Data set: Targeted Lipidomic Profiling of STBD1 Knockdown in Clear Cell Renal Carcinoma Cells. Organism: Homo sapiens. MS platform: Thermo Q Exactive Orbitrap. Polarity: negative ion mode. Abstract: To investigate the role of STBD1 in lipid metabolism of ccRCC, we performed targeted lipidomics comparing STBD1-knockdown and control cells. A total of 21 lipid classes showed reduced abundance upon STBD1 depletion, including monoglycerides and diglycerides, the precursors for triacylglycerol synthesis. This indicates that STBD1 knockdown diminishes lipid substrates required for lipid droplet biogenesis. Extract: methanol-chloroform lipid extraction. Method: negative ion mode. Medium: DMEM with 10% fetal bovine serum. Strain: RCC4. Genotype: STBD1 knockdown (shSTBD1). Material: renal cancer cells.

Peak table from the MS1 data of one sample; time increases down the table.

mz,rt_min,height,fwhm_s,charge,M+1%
814.6348,13.56,8.6e4,10,1,52
710.6312,13.56,5.1e4,8,-,-
730.8203,13.56,1.5e4,32,-,-
715.4545,13.56,1.4e4,30,-,-
506.8622,13.56,1.3e4,48,-,-
792.6095,13.56,1.3e4,12,-,-
900.7090,13.56,1.3e4,15,-,-
1046.7740,13.59,1.3e5,7,1,68
784.6243,13.59,1.2e5,10,1,49
700.6012,13.59,5.1e4,7,-,-
1114.7625,13.59,4.5e4,7,1,62
852.6114,13.59,2.9e4,10,1,53
882.6223,13.59,2.1e4,8,-,-
810.6423,13.59,2.1e4,7,1,66
499.3651,13.59,1.4e4,35,-,-
851.7892,13.65,3.5e4,56,-,-
869.7156,13.68,2.1e4,50,-,-
867.7163,13.68,1.9e4,51,-,-
671.5659,13.70,1.1e5,7,-,-
760.6242,13.70,1.4e4,10,-,-
241.9464,13.70,1.3e4,49,-,-
713.5763,13.73,1.2e5,8,1,37
824.7708,13.73,5.7e4,185,-,-
1085.7807,13.73,3.0e4,10,1,57
712.5801,13.73,2.7e4,7,-,-
900.6709,13.73,2.4e4,22,1,69
716.8430,13.73,1.9e4,33,-,-
217.8655,13.73,1.5e4,50,-,-
786.6397,13.76,6.7e4,13,1,55
703.5475,13.76,3.0e4,7,-,-
854.6265,13.76,2.1e4,10,-,-
739.5926,13.76,1.6e4,8,-,-
490.8248,13.76,1.5e4,48,-,-
558.8121,13.76,1.5e4,48,-,-
697.5818,13.76,1.4e4,8,-,-
574.8501,13.79,1.4e4,48,-,-
942.7181,13.82,1.3e5,23,1,58
708.6528,13.82,1.0e5,7,-,-
698.6237,13.82,7.2e4,8,-,-
628.7974,13.82,1.5e4,48,-,-
